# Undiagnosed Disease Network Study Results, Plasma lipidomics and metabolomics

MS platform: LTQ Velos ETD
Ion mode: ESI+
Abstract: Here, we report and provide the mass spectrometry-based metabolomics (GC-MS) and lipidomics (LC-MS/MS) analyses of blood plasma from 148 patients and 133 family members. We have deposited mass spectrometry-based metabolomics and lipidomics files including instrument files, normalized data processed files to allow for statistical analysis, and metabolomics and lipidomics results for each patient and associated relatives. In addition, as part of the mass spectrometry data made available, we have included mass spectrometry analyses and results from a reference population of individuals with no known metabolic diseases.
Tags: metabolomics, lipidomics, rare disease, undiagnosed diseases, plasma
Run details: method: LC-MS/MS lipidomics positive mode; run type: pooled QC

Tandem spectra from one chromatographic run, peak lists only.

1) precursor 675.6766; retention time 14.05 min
strong (>30%): 184.073
medium (5-30%): 185.077 186.078

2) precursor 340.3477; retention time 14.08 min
strong (>30%): 305.330 323.327 340.352
medium (5-30%): 304.368 322.330

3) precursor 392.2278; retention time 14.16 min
strong (>30%): 149.023 150.027
medium (5-30%): 98.081 99.044 109.896 113.059 165.057 258.163 312.681

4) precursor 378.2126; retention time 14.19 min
strong (>30%): 97.105 99.057 115.063 157.068 248.226 360.174 361.233
medium (5-30%): 85.108 95.113 101.135 111.037 113.064 123.052 138.126 139.094 141.050 155.162 171.135 174.175 215.023 227.022 231.021 290.092 318.055 318.958 320.283 342.141 343.197

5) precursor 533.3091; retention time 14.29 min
strong (>30%): 473.403 515.419 516.298 525.018
medium (5-30%): 181.044 279.251 317.218 331.100 343.300 401.441 403.309 419.197 445.320 457.374 459.347 471.474 474.550 475.248 477.314 487.483 489.177 497.393 498.329 514.526
weak (<5%): 347.277 363.141 365.259 527.263

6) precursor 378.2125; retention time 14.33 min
strong (>30%): 99.002 113.064 115.111 157.143 248.165 318.070 360.251 361.160
medium (5-30%): 85.092 96.091 101.112 109.121 111.101 123.070 141.153 153.172 165.057 191.213 224.938 227.246 231.169 290.167 293.146 295.141 320.297 334.113 342.321 343.164

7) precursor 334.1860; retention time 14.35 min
strong (>30%): 101.100 149.086 171.122 299.245 316.235 317.241
medium (5-30%): 97.081 99.113 109.072 111.150 113.147 115.157 123.066 125.138 131.063 141.090 157.163 167.069 169.075 204.207 215.239 243.186 257.307 260.288 274.205 274.970 288.220 298.161

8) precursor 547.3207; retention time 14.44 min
strong (>30%): 528.647 529.453 530.418
medium (5-30%): 262.284 359.214 374.296 417.145 433.168 447.245 459.282 471.346 473.241 485.292 486.814 487.422 489.311 501.387 503.230 511.396 512.375 538.682
weak (<5%): 181.134 305.237 309.277 341.132 415.252 435.345 469.397

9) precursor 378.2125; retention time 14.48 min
strong (>30%): 97.075 99.071 101.129 113.085 115.032 123.131 141.109 156.976 248.246 360.159 361.191
medium (5-30%): 109.141 111.128 137.076 138.132 151.049 159.115 167.166 171.141 231.060 290.281 318.217 320.218 327.245 334.393 336.102 343.220 363.062

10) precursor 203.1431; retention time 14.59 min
strong (>30%): 143.160 145.076 161.190 175.215 185.139
medium (5-30%): 121.074 142.187 157.031 162.084 167.160 188.165

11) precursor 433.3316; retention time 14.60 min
strong (>30%): 127.115 141.096 275.084 289.152 415.335 416.294
medium (5-30%): 149.089 293.093 307.182 320.924 373.108 375.381
weak (<5%): 312.962 345.331 387.357 398.393

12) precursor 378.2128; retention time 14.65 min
strong (>30%): 97.136 99.035 112.992 115.060 157.164 248.072 360.257 361.224
medium (5-30%): 101.133 108.931 127.006 130.998 137.103 138.050 141.115 142.152 159.205 185.086 195.228 231.178 237.145 290.203 301.211 318.183 320.160 332.242 342.304 343.294

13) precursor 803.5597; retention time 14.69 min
strong (>30%): 184.074 219.175 220.178
medium (5-30%): 221.181
weak (<5%): 185.077

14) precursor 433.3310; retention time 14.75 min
strong (>30%): 127.096 141.116 275.180 289.069 415.322 416.271 433.337
medium (5-30%): 99.089 149.050 293.158 307.226 373.168 375.289
weak (<5%): 387.451 397.345 398.198

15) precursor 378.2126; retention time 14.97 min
strong (>30%): 97.098 99.063 113.039 115.124 157.139 248.153 360.099 361.265
medium (5-30%): 101.101 109.146 111.105 123.159 125.037 141.116 142.178 153.054 155.092 159.173 170.990 179.144 195.117 221.148 238.134 265.138 318.174 327.262 343.279 351.176

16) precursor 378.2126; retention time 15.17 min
strong (>30%): 99.031 113.154 115.030 141.147 318.091 360.130 361.278
medium (5-30%): 97.067 101.130 111.047 124.094 131.031 135.179 142.095 155.146 157.098 170.989 191.147 209.200 231.178 248.253 249.252 291.263 311.192 316.381 327.060 334.157 343.241

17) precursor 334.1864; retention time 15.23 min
strong (>30%): 97.131 101.123 171.154 316.261 317.131
medium (5-30%): 95.113 99.068 109.050 111.145 113.082 115.110 123.085 137.175 149.069 157.033 166.967 187.030 203.255 204.176 215.079 225.142 257.263 259.166 271.223 274.049 276.308 292.325 299.256

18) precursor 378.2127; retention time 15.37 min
strong (>30%): 97.035 99.124 113.120 115.143 157.053 248.220 360.264 361.259
medium (5-30%): 95.055 101.098 123.076 125.110 137.148 141.132 142.116 155.131 159.115 181.215 231.081 270.212 271.203 290.283 318.177 319.345 333.295 342.340 343.287 369.348

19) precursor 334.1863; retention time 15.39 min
strong (>30%): 97.064 101.124 316.245 317.211
medium (5-30%): 99.127 109.123 111.100 113.150 115.130 131.108 139.139 141.149 149.113 153.122 157.134 165.093 167.006 169.168 171.171 183.067 204.167 215.175 218.259 256.922 274.181 298.226 299.208 306.214

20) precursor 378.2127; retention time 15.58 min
strong (>30%): 99.137 113.111 115.047 123.150 141.054 157.191 248.216 318.230 360.352 361.208
medium (5-30%): 85.112 93.078 95.087 101.021 131.124 139.073 142.175 171.020 181.094 197.181 259.261 295.040 311.282 320.179 333.178 342.239 343.173 369.188

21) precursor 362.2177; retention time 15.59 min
strong (>30%): 344.172 345.189
medium (5-30%): 97.098 99.028 101.038 111.098 113.118 115.035 123.114 127.071 141.179 157.072 215.049 232.169 302.127 327.145
weak (<5%): 295.284

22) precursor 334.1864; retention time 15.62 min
strong (>30%): 101.015 169.209 171.155 316.240 317.126
medium (5-30%): 97.059 99.091 109.120 111.070 113.153 123.156 125.114 131.005 139.041 141.182 149.194 157.137 167.131 177.220 187.069 203.221 204.171 215.155 257.167 274.292 278.787 299.255 306.283

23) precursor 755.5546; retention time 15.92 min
strong (>30%): 184.074
medium (5-30%): 185.077 570.548

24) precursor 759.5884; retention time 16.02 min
strong (>30%): 184.073
medium (5-30%): 115.116 123.041 150.894 185.078 195.096 228.194 344.958 524.313 640.454
weak (<5%): 210.984

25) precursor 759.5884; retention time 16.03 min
strong (>30%): 184.116 281.097 430.187 502.593 503.380 504.242 619.664 629.525 699.450 700.621 701.478 741.629 742.723
medium (5-30%): 282.073 341.087 355.117 429.211 431.265 448.757 505.313 524.344 572.718 573.511 618.713 671.586 683.575 724.634 729.739

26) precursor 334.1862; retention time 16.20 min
strong (>30%): 316.242 317.201
medium (5-30%): 97.095 99.121 109.136 113.018 123.138 125.118 127.110 139.139 141.030 149.076 155.147 157.132 165.146 167.096 171.164 201.199 203.194 204.241 215.132 257.162 259.297 260.137 274.212 288.284 299.141 306.106

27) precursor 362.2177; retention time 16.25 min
strong (>30%): 344.336 345.160
medium (5-30%): 97.093 99.061 111.068 113.116 115.103 123.150 135.084 141.117 157.069 171.167 173.176 215.093 243.292 260.232 327.296
weak (<5%): 132.166 136.985 235.238 275.297 287.134 304.202

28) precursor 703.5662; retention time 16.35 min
strong (>30%): 184.074
medium (5-30%): 185.021 186.050 684.640 685.574

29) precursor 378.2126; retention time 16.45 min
strong (>30%): 97.126 99.073 113.114 123.121 157.058 248.263 360.288 361.169
medium (5-30%): 101.140 109.073 125.149 131.103 141.158 155.087 159.138 171.165 181.106 231.248 247.240 287.309 290.308 301.173 318.105 320.392 332.303 342.256 343.134 368.817

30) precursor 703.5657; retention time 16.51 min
strong (>30%): 184.068
medium (5-30%): 185.071 186.052 685.649

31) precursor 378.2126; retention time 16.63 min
strong (>30%): 97.134 99.098 101.104 113.035 157.075 360.260 361.206
medium (5-30%): 109.121 125.140 139.080 141.141 142.149 151.168 155.181 159.108 171.082 178.120 197.218 231.161 248.150 289.756 316.274 318.144 332.397 335.142 336.206 343.154 359.400

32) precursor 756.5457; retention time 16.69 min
strong (>30%): 184.049
medium (5-30%): 185.053 186.052

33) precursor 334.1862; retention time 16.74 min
strong (>30%): 171.142 316.339 317.232
medium (5-30%): 99.070 109.100 111.151 113.152 115.105 123.077 139.124 149.123 155.136 157.127 165.192 167.177 169.142 189.177 203.194 204.160 215.191 236.289 256.932 267.158 271.328 274.343 290.285 298.302 299.254

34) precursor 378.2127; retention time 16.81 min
strong (>30%): 97.101 113.112 115.078 123.074 248.206 360.161 361.229
medium (5-30%): 101.114 109.134 137.097 141.087 142.139 150.160 151.126 153.059 155.183 157.114 165.122 171.170 250.205 265.292 295.209 318.233 320.158 336.176 342.292 343.278 369.768

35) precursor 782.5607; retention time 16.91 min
strong (>30%): 184.050
medium (5-30%): 185.007
weak (<5%): 186.031 782.565

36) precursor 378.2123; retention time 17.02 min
strong (>30%): 99.022 101.053 113.075 115.128 157.100 248.206 360.338 361.250
medium (5-30%): 97.107 123.137 129.091 131.133 135.119 137.179 141.100 142.164 155.105 177.228 181.110 195.210 209.081 231.182 289.257 311.184 315.262 318.235 327.085 343.238

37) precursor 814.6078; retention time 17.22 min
strong (>30%): 755.584 756.647
medium (5-30%): 631.581

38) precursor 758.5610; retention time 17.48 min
strong (>30%): 184.065
medium (5-30%): 185.068 186.077

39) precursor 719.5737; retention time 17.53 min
strong (>30%): 184.018
medium (5-30%): 595.494 701.581

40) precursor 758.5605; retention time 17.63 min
strong (>30%): 184.050
medium (5-30%): 185.015 186.030

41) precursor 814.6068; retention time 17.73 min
strong (>30%): 184.074 502.331
medium (5-30%): 95.915 145.103 179.057 199.895 238.730 241.259 287.943 373.903 459.241 503.333 664.279 796.552 809.156 814.610

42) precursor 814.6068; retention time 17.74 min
strong (>30%): 756.737
medium (5-30%): 502.374 673.686 674.678 755.741

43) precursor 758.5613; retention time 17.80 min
strong (>30%): 184.046
medium (5-30%): 185.023 186.044

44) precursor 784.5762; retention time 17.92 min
strong (>30%): 184.050
medium (5-30%): 185.056 186.062

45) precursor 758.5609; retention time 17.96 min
strong (>30%): 184.033
medium (5-30%): 185.034 186.046

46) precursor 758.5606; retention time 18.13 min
strong (>30%): 184.050
medium (5-30%): 185.048 186.060

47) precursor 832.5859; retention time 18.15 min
strong (>30%): 184.008
medium (5-30%): 772.572 773.521

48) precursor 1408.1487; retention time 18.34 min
strong (>30%): 703.600 704.567 886.656 887.656
medium (5-30%): 705.579 888.620
weak (<5%): 718.619

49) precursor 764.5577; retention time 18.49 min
strong (>30%): 184.043
medium (5-30%): 524.328 623.521

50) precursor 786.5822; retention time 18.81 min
strong (>30%): 184.074 185.077 186.078
medium (5-30%): 187.081
weak (<5%): 645.486

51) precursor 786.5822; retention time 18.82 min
strong (>30%): 184.087 185.071 186.081
medium (5-30%): 187.061 645.570 743.596
